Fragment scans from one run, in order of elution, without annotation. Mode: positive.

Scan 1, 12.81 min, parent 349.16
mass: [331.0765, 313.0872, 303.1104, 330.2324, 321.0711, 332.0851, 287.1393, 304.1599, 317.0392, 285.2946, 305.2176, 289.2305, 295.2244, 261.1382, 257.1835, 273.1094, 306.2204, 277.2040, 275.1094, 221.1826, 173.1993, 205.1746]
y: [100, 13, 11, 9, 6, 6, 5, 4, 4, 4, 4, 3, 3, 3, 3, 3, 2, 2, 2, 2, 2, 2]

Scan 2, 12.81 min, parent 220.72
mass: [203.0039, 202.0241, 178.9823, 193.0398, 175.0540, 178.0271, 173.9776, 163.1647, 160.9701, 192.0520, 165.0341, 137.0671, 177.0243, 160.1036, 203.9622, 175.9793, 162.0728, 164.0775, 159.0933, 185.1940, 132.8498, 189.1821]
y: [100, 53, 24, 22, 16, 11, 11, 11, 10, 10, 9, 9, 8, 6, 6, 5, 5, 5, 5, 4, 4, 4]

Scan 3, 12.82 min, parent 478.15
mass: [460.0895, 459.1086, 461.0713, 442.2134, 432.2928, 433.2259, 431.2258, 443.1581, 415.1818, 434.2319, 414.1301, 441.2116, 399.0576, 446.2528, 372.3063, 435.3074, 332.9486, 418.3083, 417.4163, 373.1110, 398.2869, 315.1620]
y: [100, 61, 25, 21, 15, 14, 14, 13, 7, 6, 6, 5, 4, 4, 3, 3, 3, 3, 3, 3, 2, 2]

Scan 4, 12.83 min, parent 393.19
mass: [375.0986, 347.1128, 357.0533, 376.0826, 333.2797, 331.2709, 349.1935, 348.0255, 329.1710, 265.1873, 374.2930, 365.2248, 358.1041, 247.1168, 193.1488, 287.3236, 208.9247, 293.3320, 259.1824, 311.1584, 362.8975, 303.3052]
y: [100, 15, 15, 8, 7, 6, 6, 5, 4, 4, 3, 3, 3, 3, 2, 2, 2, 2, 2, 2, 2, 2]

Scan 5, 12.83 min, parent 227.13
mass: [209.0396, 181.0366, 168.9742, 199.0581, 191.0167, 168.1191, 166.9728, 210.0791, 185.0915, 163.0192, 194.9173, 183.1473, 124.9691, 197.0495, 182.0747, 171.0327, 155.0303, 135.0224, 123.0103, 143.0853, 121.0330, 126.9929]
y: [100, 55, 18, 17, 14, 10, 10, 7, 4, 4, 4, 3, 3, 3, 3, 3, 2, 2, 2, 2, 2, 2]

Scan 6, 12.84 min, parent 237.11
mass: [218.9904, 191.1457, 209.0611, 177.1552, 195.0136, 179.0362, 201.0817, 173.1081, 149.1017, 153.0013, 175.1650, 219.9601, 192.1290, 180.7862, 135.1206, 218.1266, 193.1706, 151.1719, 145.0272, 205.0969, 109.0240, 121.0487]
y: [100, 21, 12, 12, 9, 7, 6, 5, 5, 4, 4, 4, 3, 3, 3, 3, 3, 3, 2, 2, 2, 2]

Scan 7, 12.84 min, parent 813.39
mass: [795.1370, 796.0870, 769.4387, 733.2950, 777.6932, 777.0401, 778.3157, 598.9691, 606.7651, 760.0670, 747.2211, 768.9268, 533.1041, 774.4004, 338.2130, 781.5110, 624.6716, 741.0253, 602.7767, 743.2487, 735.3546, 751.0477]
y: [100, 37, 27, 26, 18, 16, 15, 13, 12, 12, 12, 11, 11, 10, 10, 10, 10, 8, 8, 8, 7, 7]

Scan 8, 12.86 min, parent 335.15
mass: [317.0693, 299.1389, 289.1504, 318.1204, 291.0701, 271.2181, 275.1037, 273.1754, 290.1500, 280.9944, 307.1561, 305.2074, 277.1332, 257.1736, 293.1412, 252.9728, 267.1714, 207.1341, 303.1459, 225.1615, 287.1018, 243.0798]
y: [100, 18, 10, 9, 7, 6, 5, 5, 4, 4, 4, 3, 3, 3, 3, 3, 3, 2, 2, 2, 2, 2]

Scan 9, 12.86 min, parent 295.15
mass: [277.0684, 249.0767, 259.2097, 235.0777, 266.9456, 278.0237, 276.1062, 251.0658, 231.0614, 250.2364, 236.8868, 233.1051, 263.1213, 226.0648, 189.0396, 215.0945, 213.1718, 253.1693, 238.9902, 265.1049, 165.0983, 207.2477]
y: [100, 17, 15, 9, 9, 8, 8, 7, 6, 6, 5, 5, 4, 3, 3, 3, 2, 2, 2, 2, 2, 2]

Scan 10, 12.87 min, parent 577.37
mass: [559.0913, 560.1618, 533.0238, 559.6099, 541.1491, 515.1100, 531.0250, 568.7755, 542.2053, 523.1671, 547.0541, 534.4218, 491.1089, 505.0456, 532.2164, 471.1648, 513.0196, 495.1389, 568.1741, 557.3996, 558.1653, 265.1031]
y: [100, 48, 15, 15, 12, 9, 8, 8, 6, 6, 6, 5, 5, 4, 4, 4, 4, 4, 3, 3, 3, 3]

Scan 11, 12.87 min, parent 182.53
mass: [164.0341, 164.9818, 139.9861, 125.9716, 141.8141, 141.0031, 155.0374, 154.0013, 99.8608, 137.9830, 137.0287, 123.9782, 122.9707, 136.0762, 104.9886, 138.8663, 95.9786, 98.9359, 122.0954, 109.9805, 121.0355, 166.1932]
y: [100, 40, 38, 27, 23, 13, 13, 12, 11, 9, 9, 7, 7, 7, 5, 5, 5, 4, 4, 3, 3, 3]

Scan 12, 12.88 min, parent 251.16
mass: [232.9800, 205.1030, 191.0569, 215.1286, 189.0836, 233.9265, 207.0868, 209.2159, 130.0633, 223.2471, 187.0918, 177.2166, 173.0728, 175.0473, 193.1017, 121.0541, 161.0417, 149.0487, 194.8905, 179.1324, 219.0306, 203.2325]
y: [100, 14, 11, 11, 10, 6, 6, 5, 5, 5, 4, 4, 4, 4, 4, 3, 3, 2, 2, 2, 2, 2]

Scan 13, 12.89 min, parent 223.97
mass: [205.1138, 206.0354, 176.9892, 164.9717, 181.0416, 196.0384, 192.0348, 163.0315, 178.9599, 164.1974, 194.9827, 182.8418, 149.0755, 138.9894, 187.0785, 180.0090, 178.1205, 167.9322, 206.9849, 191.0247, 160.0447, 152.1830]
y: [100, 84, 24, 22, 17, 13, 12, 11, 10, 10, 9, 9, 9, 8, 8, 7, 6, 6, 5, 5, 4, 4]

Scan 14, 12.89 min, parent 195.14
mass: [177.0191, 148.9498, 152.9810, 135.0151, 167.0034, 137.9827, 132.9633, 137.0063, 151.0522, 139.0839, 88.9975, 178.0954, 153.8869, 120.8968, 174.9816, 163.0736, 122.8746, 165.0749, 180.0831, 150.1932, 95.0968, 152.0756]
y: [100, 16, 12, 11, 10, 8, 8, 6, 5, 4, 4, 4, 4, 3, 3, 2, 2, 2, 2, 2, 2, 2]

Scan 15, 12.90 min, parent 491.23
mass: [473.0754, 474.0203, 455.1998, 447.2041, 445.1423, 437.1364, 456.0554, 448.1993, 426.9824, 411.1993, 419.2753, 482.3997, 433.1012, 399.1062, 401.0150, 443.1927, 421.1024, 472.2696, 429.3947, 390.0632, 206.1369, 417.2733]
y: [100, 30, 28, 20, 17, 11, 10, 8, 7, 6, 5, 4, 4, 4, 4, 3, 3, 3, 2, 2, 2, 2]

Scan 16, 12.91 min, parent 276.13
mass: [258.0678, 230.0161, 259.1264, 248.2099, 231.0686, 234.1779, 240.1248, 232.1628, 216.0854, 249.1205, 218.0708, 247.2514, 257.1620, 136.1662, 188.1154, 217.1623, 233.1802, 190.9242, 189.9472, 214.1656, 203.0940, 211.9915]
y: [100, 20, 18, 10, 9, 8, 8, 6, 6, 4, 4, 4, 3, 3, 3, 3, 2, 2, 2, 2, 2, 2]

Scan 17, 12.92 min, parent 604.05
mass: [586.1398, 476.1136, 585.1523, 458.9519, 225.9727, 568.1033, 587.1580, 560.1575, 567.2103, 559.1683, 441.1704, 557.0911, 524.3118, 303.1018, 541.1476, 458.3153, 397.0068, 336.9992, 558.1430, 571.0553, 569.1167, 550.1685]
y: [100, 92, 77, 48, 23, 16, 15, 15, 12, 12, 11, 9, 8, 7, 7, 7, 7, 6, 6, 6, 6, 6]

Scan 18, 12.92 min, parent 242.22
mass: [224.1465, 139.9583, 154.1056, 210.1360, 225.0652, 141.0752, 214.0234, 197.1646, 182.1171, 196.0630, 182.9955, 198.1827, 72.0159, 168.1174, 200.0417, 215.0905, 172.1342, 200.9415, 207.1474, 177.0110, 194.2451, 162.1567]
y: [100, 85, 72, 47, 45, 16, 8, 7, 6, 5, 5, 4, 4, 4, 3, 3, 3, 3, 2, 2, 1, 1]

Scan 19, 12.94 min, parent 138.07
mass: [96.9307, 95.9270, 120.0214, 111.0239, 95.0372, 68.9241, 82.9722, 93.0447]
y: [100, 71, 68, 15, 5, 4, 3, 2]

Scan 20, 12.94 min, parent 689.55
mass: [671.2280, 672.1179, 653.1592, 645.1790, 670.5603, 607.2041, 601.4913, 650.5043, 625.2292, 643.3897, 627.1481, 680.6430, 667.4294, 609.0502, 646.3015, 609.8564, 629.2675, 657.3621, 628.4497, 635.7730, 512.6501, 637.6184]
y: [100, 41, 31, 14, 9, 6, 6, 6, 6, 5, 5, 5, 4, 4, 4, 4, 4, 4, 4, 4, 3, 3]

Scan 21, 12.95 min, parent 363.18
mass: [345.1146, 327.0831, 317.0442, 344.1592, 345.9933, 299.2206, 230.1214, 319.0577, 301.0491, 303.1556, 318.1678, 281.1810, 335.2260, 309.0854, 271.0435, 272.9616, 316.2731, 304.1660, 305.0574, 255.1644, 321.2785, 287.1430]
y: [100, 17, 14, 7, 7, 7, 6, 5, 5, 5, 4, 4, 4, 3, 2, 2, 2, 2, 2, 2, 2, 2]

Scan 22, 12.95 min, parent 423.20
mass: [405.1193, 387.1161, 406.0835, 377.1352, 379.1454, 359.1227, 378.2144, 363.0226, 361.1237, 369.3290, 391.1934, 380.3054, 395.1682, 388.0333, 385.2230, 327.0481, 360.1756, 414.7180, 330.7891, 341.1699, 396.0663, 333.3658]
y: [100, 22, 20, 15, 11, 11, 8, 7, 5, 5, 5, 4, 3, 3, 3, 3, 3, 3, 3, 2, 2, 2]

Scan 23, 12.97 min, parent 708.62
mass: [690.1745, 691.2465, 672.9290, 672.0689, 664.2179, 646.3259, 676.2263, 630.2203, 620.1404, 680.0727, 654.5383, 541.2381, 665.2849, 663.4392, 458.3794, 469.3518, 637.1872, 581.2896, 649.3813, 655.3319, 424.2264, 595.5294]
y: [100, 49, 30, 23, 19, 10, 8, 7, 7, 7, 6, 5, 5, 5, 5, 4, 4, 4, 4, 4, 4, 4]

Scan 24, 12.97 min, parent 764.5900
mass: [746.1431, 747.1130, 728.1224, 718.1548, 720.1262, 728.9935, 600.9525, 741.4373, 753.3658, 711.2122, 748.0701, 721.0674, 574.3193, 636.1948, 703.9938, 590.5786, 648.0464, 407.3640, 568.1689, 702.3515, 703.2272, 682.8423]
y: [100, 58, 54, 27, 20, 15, 11, 10, 9, 9, 9, 7, 7, 7, 6, 6, 6, 6, 6, 5, 5, 5]

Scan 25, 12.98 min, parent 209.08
mass: [190.9979, 162.9948, 151.0398, 148.9632, 166.9678, 153.0328, 180.9590, 191.9844, 173.0387, 165.0165, 94.9658, 123.0346, 147.0816, 134.9827, 126.9783, 166.0524, 139.1090, 121.1406, 82.9358, 125.0600, 131.0810, 137.0064]
y: [100, 15, 10, 10, 8, 6, 5, 3, 3, 3, 2, 2, 2, 2, 2, 1, 1, 1, 1, 1, 1, 1]

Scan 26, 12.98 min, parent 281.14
mass: [263.0741, 234.9395, 245.1773, 222.9417, 221.0250, 263.8711, 216.9786, 142.0909, 253.1077, 249.2282, 237.0744, 203.0398, 225.0483, 239.1138, 219.1788, 193.1406, 182.8903, 99.9673, 175.0470, 181.0730, 233.1518, 227.0988]
y: [100, 16, 15, 10, 9, 8, 7, 6, 6, 5, 4, 4, 4, 4, 3, 3, 3, 3, 3, 3, 3, 3]

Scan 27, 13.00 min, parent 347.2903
mass: [214.1518, 174.0757, 329.1095, 156.0492, 311.1323, 301.1305, 330.0916, 138.0065, 303.2138, 114.0132, 287.0688, 283.0899]
y: [100, 82, 15, 12, 3, 2, 2, 1, 1, 1, 1, 1]

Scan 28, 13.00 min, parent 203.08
mass: [184.9713, 158.9932, 156.9773, 175.0977, 161.0191, 143.0166, 188.1361, 161.8523]
y: [100, 22, 8, 5, 2, 2, 1, 1]

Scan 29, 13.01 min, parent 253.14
mass: [235.0259, 207.1074, 217.0916, 193.1239, 225.0964, 234.1873, 209.0354, 197.0606, 211.1493, 220.9689, 235.9963, 175.0837, 194.9819, 165.0112, 189.0990, 179.0362, 191.2348, 238.1602, 161.1755, 169.1409, 183.0551, 223.0357]
y: [100, 15, 10, 6, 5, 5, 5, 5, 4, 4, 4, 3, 3, 3, 2, 2, 2, 2, 1, 1, 1, 1]

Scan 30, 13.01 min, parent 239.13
mass: [221.0769, 193.0928, 203.1301, 210.9136, 197.0852, 179.0730, 222.0973, 195.0352, 151.0846, 161.0587, 175.1207, 224.1541, 180.9595, 164.9797, 163.0083, 112.0227, 124.9293, 98.8671, 182.9427, 140.9256, 153.0014, 207.0645]
y: [100, 16, 13, 12, 10, 10, 7, 7, 5, 4, 4, 4, 4, 3, 3, 3, 3, 3, 3, 3, 3, 3]

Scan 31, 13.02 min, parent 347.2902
mass: [214.1276, 174.1218, 215.1915, 175.0862, 156.1135, 330.1186, 157.0415, 331.1337, 302.1013, 114.0352, 138.0719]
y: [100, 94, 33, 23, 12, 9, 3, 3, 2, 1, 1]

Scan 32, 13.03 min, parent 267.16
mass: [249.0689, 231.0586, 220.9801, 239.1950, 225.1028, 207.1335, 223.1376, 209.1669, 250.1582, 191.0984, 222.1546, 203.0788, 197.0977, 234.9954, 211.0513, 193.1320, 195.1375, 167.0193, 137.0208, 183.0979, 240.2933]
y: [100, 12, 10, 6, 5, 4, 4, 4, 3, 3, 3, 3, 3, 2, 2, 2, 2, 1, 1, 1, 1]

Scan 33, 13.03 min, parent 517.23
mass: [499.1571, 389.1873, 371.1417, 481.1223, 500.0851, 390.1060, 471.3110, 473.0916, 498.2360, 481.9240, 507.7628, 455.1643, 453.0412, 463.3711, 371.9744, 485.0648, 442.1958, 434.8992, 490.0571, 472.5081, 261.2081, 458.8766]
y: [100, 77, 21, 21, 20, 19, 11, 10, 9, 5, 5, 5, 4, 4, 4, 4, 4, 3, 3, 2, 2, 2]

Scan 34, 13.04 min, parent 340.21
mass: [322.0824, 323.0575, 295.0417, 304.0630, 305.0179, 312.1554, 293.9252, 297.0045, 277.0719, 296.0882, 279.0871, 268.9074, 280.0635, 278.0186, 276.2962, 244.0598, 282.2153, 214.1365, 247.2282, 257.9461, 281.2234, 241.2097]
y: [100, 71, 13, 13, 13, 9, 9, 8, 7, 5, 5, 4, 4, 4, 3, 3, 3, 3, 2, 2, 2, 2]

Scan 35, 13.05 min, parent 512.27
mass: [477.0671, 495.0177, 494.1286, 173.0564, 367.0406, 349.1296, 476.2124, 468.1695, 467.0658, 459.0468, 466.1323, 450.2268, 503.0544, 480.1472, 493.2529, 438.1262, 449.3395, 448.0695, 502.5263, 440.1879, 378.2889, 485.2644]
y: [100, 60, 60, 26, 17, 9, 8, 8, 7, 7, 6, 5, 5, 3, 3, 3, 3, 3, 2, 2, 2, 2]

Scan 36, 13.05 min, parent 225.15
mass: [207.0095, 179.1827, 164.9650, 137.0877, 189.1796, 160.9968, 197.1543, 146.9649, 167.0847, 183.0764, 149.1424, 192.9735, 169.0163, 206.0829, 210.0605, 181.1681, 123.0097, 182.0922, 151.1737, 120.9668, 208.1275, 166.1367]
y: [100, 56, 15, 9, 9, 9, 8, 6, 6, 6, 6, 5, 5, 5, 5, 4, 4, 3, 3, 3, 3, 2]

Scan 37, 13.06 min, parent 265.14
mass: [247.0345, 219.0493, 229.1335, 237.0822, 205.1001, 201.0503, 176.9740, 203.1051, 221.0918, 191.1774, 247.8668, 193.2380, 233.0126, 187.0453, 207.0733, 167.0467, 173.1306, 223.0377, 162.9892, 235.1122, 179.0113, 189.2330]
y: [100, 12, 11, 9, 6, 5, 5, 4, 4, 4, 4, 3, 3, 3, 3, 2, 2, 2, 2, 2, 2, 2]

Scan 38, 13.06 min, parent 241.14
mass: [223.0168, 213.0872, 205.0576, 195.0824, 199.2201, 181.1222, 177.0759, 163.1567, 224.0912, 95.0749, 165.2038, 197.1373, 209.1417, 183.1542, 226.1631, 167.0121, 179.1187, 135.0698, 229.1106, 222.2352, 138.9436, 239.1695]
y: [100, 19, 12, 10, 8, 7, 7, 6, 5, 3, 3, 3, 3, 3, 3, 3, 2, 2, 2, 2, 2, 2]

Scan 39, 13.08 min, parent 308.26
mass: [290.1707, 204.0612, 290.9795, 262.1819, 248.2692, 263.1934, 161.1156, 119.0936, 272.0753, 203.0761, 132.9631, 280.1810, 266.1667, 231.2110, 244.1850, 264.1530, 107.0451, 175.2142, 232.1488, 114.1139, 121.1344, 247.2804]
y: [100, 53, 30, 18, 15, 10, 9, 5, 5, 5, 5, 4, 4, 3, 3, 3, 3, 3, 3, 2, 2, 2]

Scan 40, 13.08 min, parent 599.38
mass: [581.1018, 581.9144, 563.0336, 564.3570, 555.1820, 582.6409, 539.1656, 567.2098, 590.2347, 554.1558, 538.0671, 524.2353, 471.2506, 563.5801, 537.3511, 519.2109, 552.9949, 544.8922, 556.3526, 525.3087, 409.2865, 477.4899]
y: [100, 34, 10, 10, 10, 9, 8, 8, 8, 7, 7, 6, 6, 6, 6, 5, 5, 4, 4, 3, 3, 3]

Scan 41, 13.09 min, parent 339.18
mass: [321.0460, 322.1123, 293.0879, 303.0332, 311.2198, 294.0285, 275.0672, 279.1132, 277.2230, 295.2183, 307.0896, 278.1005, 297.1505, 285.1443, 197.1404, 296.0947, 291.1666, 283.1685, 312.1563, 211.0752, 329.8430, 225.1589]
y: [100, 18, 14, 12, 9, 7, 6, 5, 5, 5, 4, 4, 4, 3, 3, 3, 3, 2, 2, 2, 2, 2]

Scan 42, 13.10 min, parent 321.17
mass: [303.0579, 275.1033, 285.1563, 257.2511, 261.0119, 289.1923, 304.0298, 277.0639, 259.0790, 293.1273, 279.0196, 276.0425, 291.3276, 207.2426, 247.1595, 249.1354, 300.3459, 233.1031, 243.1676, 229.0675, 205.2520, 239.2143]
y: [100, 16, 16, 7, 6, 5, 5, 5, 4, 4, 3, 3, 3, 3, 3, 3, 2, 2, 2, 2, 2, 2]

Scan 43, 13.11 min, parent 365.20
mass: [347.0888, 347.9583, 329.0890, 319.0396, 346.1077, 320.1086, 260.1221, 301.1116, 321.0489, 303.1699, 305.1203, 316.9572, 249.0556, 273.2110, 332.8759, 337.2068, 330.2592, 291.0436, 283.2826, 302.2192, 171.1036, 261.0956]
y: [100, 23, 17, 14, 9, 8, 8, 7, 6, 5, 5, 3, 3, 3, 3, 3, 3, 3, 3, 3, 3, 3]

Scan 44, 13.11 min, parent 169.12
mass: [150.9728, 108.9079, 126.9445, 111.0432, 140.9725, 123.0323, 136.8989, 151.9903, 109.9662, 124.9947, 106.9642]
y: [100, 19, 8, 7, 6, 4, 2, 2, 2, 1, 1]

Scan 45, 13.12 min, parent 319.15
mass: [301.1077, 283.1548, 273.1134, 291.0546, 259.0143, 255.1021, 302.0829, 275.0254, 241.1058, 277.0591, 257.0645, 274.0823, 289.2775, 261.0729, 265.1295, 287.1816, 221.1204, 199.0197, 219.1003, 245.1937, 237.2671, 229.1609]
y: [100, 14, 13, 7, 7, 5, 4, 4, 3, 3, 3, 3, 2, 2, 2, 2, 2, 2, 2, 1, 1, 1]

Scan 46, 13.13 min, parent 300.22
mass: [240.1870, 282.0105, 283.0600, 214.1378, 154.0690, 254.9745, 254.1099, 264.0250, 271.9747, 265.1447, 256.1074, 222.1634, 257.0534, 179.1326, 272.9098]
y: [100, 20, 10, 4, 4, 3, 3, 3, 2, 2, 2, 1, 1, 1, 1]

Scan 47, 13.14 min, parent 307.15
mass: [289.1084, 288.2713, 261.0509, 271.0999, 246.9636, 290.1003, 263.1993, 260.2411, 207.1405, 235.1975, 276.1251, 243.1558, 277.0692, 233.2387, 262.2690, 265.1266, 245.1338, 253.1472, 179.9331, 249.1765, 246.0757, 151.0953]
y: [100, 22, 19, 15, 12, 9, 6, 6, 6, 5, 5, 4, 4, 4, 4, 3, 3, 3, 3, 3, 3, 3]

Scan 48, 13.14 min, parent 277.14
mass: [259.0478, 230.9764, 235.1279, 217.0635, 241.1335, 232.0757, 249.1817, 233.1163, 260.0769, 203.1377, 213.1340, 215.1820, 199.0990, 220.9613, 189.0780, 149.0564, 245.1906, 175.0020, 193.0948, 236.0524, 234.1115, 248.2351]
y: [100, 17, 15, 14, 9, 8, 8, 8, 6, 4, 4, 3, 3, 3, 3, 3, 3, 3, 2, 2, 2, 2]

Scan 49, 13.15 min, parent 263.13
mass: [245.0645, 217.0927, 219.0565, 221.1637, 203.0627, 235.0592, 226.9389, 246.0605, 189.0548, 201.0326, 184.9374, 207.0204, 175.1913, 218.0455, 190.9927, 199.1458, 205.1255, 220.1072, 179.1269, 157.1665, 244.2542, 151.0424]
y: [100, 17, 12, 12, 11, 9, 8, 7, 6, 6, 4, 4, 4, 3, 3, 3, 3, 2, 2, 2, 2, 2]

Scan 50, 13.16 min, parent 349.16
mass: [331.0788, 303.1252, 313.1168, 285.2147, 331.9713, 215.2720, 289.0518, 304.1213, 287.0791, 174.0538, 320.9045, 267.1347, 305.0385, 295.1354, 174.9184, 214.0249, 330.1932, 291.1353, 317.1898, 275.1076, 261.1130, 263.1553]
y: [100, 16, 14, 9, 8, 6, 5, 5, 4, 4, 4, 3, 3, 3, 3, 3, 3, 2, 2, 2, 2, 2]

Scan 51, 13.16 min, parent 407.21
mass: [389.1157, 361.0512, 390.0342, 371.2243, 343.1836, 362.9898, 347.0774, 375.0619, 362.1376, 379.2050, 345.2567, 364.1057, 301.2278, 353.1480, 329.1596, 261.2142, 325.2012, 316.9758, 344.2551, 289.0602, 290.3091, 388.2382]
y: [100, 18, 15, 13, 12, 11, 9, 8, 7, 5, 5, 4, 4, 3, 3, 3, 3, 3, 2, 2, 2, 2]

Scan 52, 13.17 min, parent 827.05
mass: [809.2531, 808.1307, 790.1486, 768.3473, 804.9993, 782.4104, 783.1986, 764.1231, 781.2266, 744.3442, 763.2020, 795.3987, 698.0990, 404.1974, 678.8066, 817.9846, 347.2935, 765.4767, 779.9454, 688.0352, 762.4269, 589.9490]
y: [100, 66, 14, 10, 10, 10, 9, 8, 8, 8, 7, 7, 7, 7, 6, 6, 6, 6, 6, 5, 5, 5]

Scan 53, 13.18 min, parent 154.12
mass: [111.9592, 98.0213, 136.0459, 125.9526, 110.0221, 137.1068, 83.0394, 95.0771, 108.0967, 107.1454, 113.0164, 96.0367, 67.9498, 111.1118]
y: [100, 94, 81, 41, 39, 26, 13, 7, 6, 6, 5, 4, 3, 3]

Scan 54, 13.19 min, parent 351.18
mass: [333.0706, 315.0158, 305.1186, 334.1091, 287.0567, 323.1124, 290.9785, 332.2714, 307.1384, 289.1267, 297.1333, 292.9930, 306.1446, 318.9710, 237.0002, 233.1861, 209.0144, 244.9952, 273.1378, 261.1453, 188.9460, 301.0866]
y: [100, 18, 13, 11, 7, 6, 6, 5, 4, 4, 3, 3, 3, 2, 2, 2, 2, 2, 2, 2, 2, 2]

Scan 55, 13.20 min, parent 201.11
mass: [182.9241, 136.9633, 173.0777, 159.0846, 155.1512, 144.9671, 180.9306, 157.1590, 186.0091, 159.9291, 184.0555, 113.9435, 165.1972, 128.9414, 141.1717, 131.0151, 135.0487, 143.0649, 168.8564, 122.9625, 173.9311, 113.0041]
y: [100, 24, 18, 10, 8, 4, 4, 4, 3, 3, 3, 3, 3, 3, 2, 2, 1, 1, 1, 1, 1, 1]

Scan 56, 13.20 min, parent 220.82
mass: [203.0099, 202.0198, 175.1198, 193.0566, 161.0045, 179.1284, 178.1302, 192.0811, 176.9952, 176.1449, 174.1353, 185.1060, 165.0583, 146.9371, 204.0994, 191.0636, 159.0665, 206.1911, 187.9903, 162.9913, 205.0865, 162.0537]
y: [100, 32, 15, 14, 13, 12, 11, 10, 9, 8, 6, 5, 5, 4, 4, 4, 4, 4, 3, 3, 3, 3]

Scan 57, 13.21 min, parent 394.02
mass: [376.0242, 375.1689, 377.0305, 249.0767, 248.0704, 349.1279, 234.0251, 331.0024, 350.2691, 359.0982, 348.2951, 357.2210, 194.1394, 357.9512, 347.1688, 334.1912, 340.3136, 322.1778, 266.0768, 362.0034, 330.1675, 181.0156]
y: [100, 31, 16, 13, 8, 7, 6, 5, 5, 5, 5, 5, 5, 3, 3, 3, 3, 3, 2, 2, 2, 2]

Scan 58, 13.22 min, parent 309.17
mass: [291.1061, 273.0558, 263.1302, 292.0436, 281.0045, 265.0440, 249.2022, 264.1994, 245.0801, 261.2458, 205.0920, 247.0523, 203.1825, 252.9765, 266.9370, 231.0426, 221.2114, 206.7594, 251.1490, 255.1879, 219.1991, 281.8853]
y: [100, 23, 15, 10, 8, 8, 7, 5, 4, 4, 3, 3, 3, 2, 2, 2, 2, 2, 2, 2, 2, 2]

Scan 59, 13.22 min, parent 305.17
mass: [287.0980, 269.1608, 259.0536, 286.1919, 245.0542, 261.1433, 277.0126, 240.9050, 288.1035, 262.0372, 227.0638, 262.9362, 231.0972, 221.1641, 278.1875, 260.1244, 235.0144, 247.2373, 243.0916, 173.1401, 222.9188, 217.0967]
y: [100, 11, 11, 11, 10, 6, 5, 4, 4, 4, 3, 3, 3, 3, 3, 3, 2, 2, 2, 2, 2, 2]

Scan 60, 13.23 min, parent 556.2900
mass: [521.1143, 538.1133, 539.0485, 411.2025, 173.1123, 520.1853, 477.2436, 537.2594, 393.0990, 546.9059, 512.3097, 503.2653, 305.0845, 510.1036, 261.2024, 389.1117, 494.2450, 433.2563, 514.0104, 217.2028, 495.0109, 283.2612]
y: [100, 57, 55, 25, 22, 11, 11, 11, 10, 7, 7, 6, 6, 6, 6, 5, 5, 5, 4, 4, 3, 3]

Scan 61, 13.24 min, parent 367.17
mass: [349.0688, 307.0713, 350.0158, 321.2023, 331.1461, 348.2116, 250.2057, 322.9738, 303.1294, 322.1721, 279.1762, 313.1223, 332.0202, 335.1315, 339.3401, 295.1999, 261.0497, 338.8325, 337.1048, 305.0862, 340.0357, 263.0128]
y: [100, 25, 19, 15, 15, 14, 13, 8, 7, 6, 4, 4, 4, 4, 3, 3, 3, 3, 3, 3, 3, 2]

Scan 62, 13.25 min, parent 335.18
mass: [317.1192, 289.0027, 299.1080, 318.0952, 271.1741, 234.0745, 233.1533, 275.0820, 290.1342, 257.2257, 291.0450, 307.0346, 263.0982, 281.2033, 273.1168, 316.2246, 223.1538, 303.1407, 243.2282, 253.1440, 239.2475, 259.0174]
y: [100, 20, 19, 10, 10, 8, 8, 7, 6, 6, 6, 5, 4, 4, 4, 4, 3, 3, 3, 3, 3, 2]

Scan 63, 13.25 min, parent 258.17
mass: [241.0329, 240.0233, 230.0911, 214.1716, 212.0376, 216.1731, 215.1136, 231.1428, 198.1125, 239.1615, 203.1440, 229.0656, 212.9561, 243.2067, 216.9667, 237.1537, 149.0186, 222.9972, 222.2732, 184.1063, 197.1756, 174.1852]
y: [100, 39, 9, 7, 6, 5, 4, 4, 4, 4, 4, 3, 3, 3, 3, 2, 2, 2, 2, 2, 2, 2]

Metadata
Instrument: 7T LTQ FT Ultra, Thermo Fisher Scientific
Study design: Dissolved organic matter in reef seawater was profiled to test how sponge metabolism changes its composition. Seawater entering (inhalant) and exiting (exhalent) two Caribbean sponge species was compared with off reef seawater.
This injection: run type: pooled QC; method: reverse phase LC, positive ESI, FT-ICR
Dataset: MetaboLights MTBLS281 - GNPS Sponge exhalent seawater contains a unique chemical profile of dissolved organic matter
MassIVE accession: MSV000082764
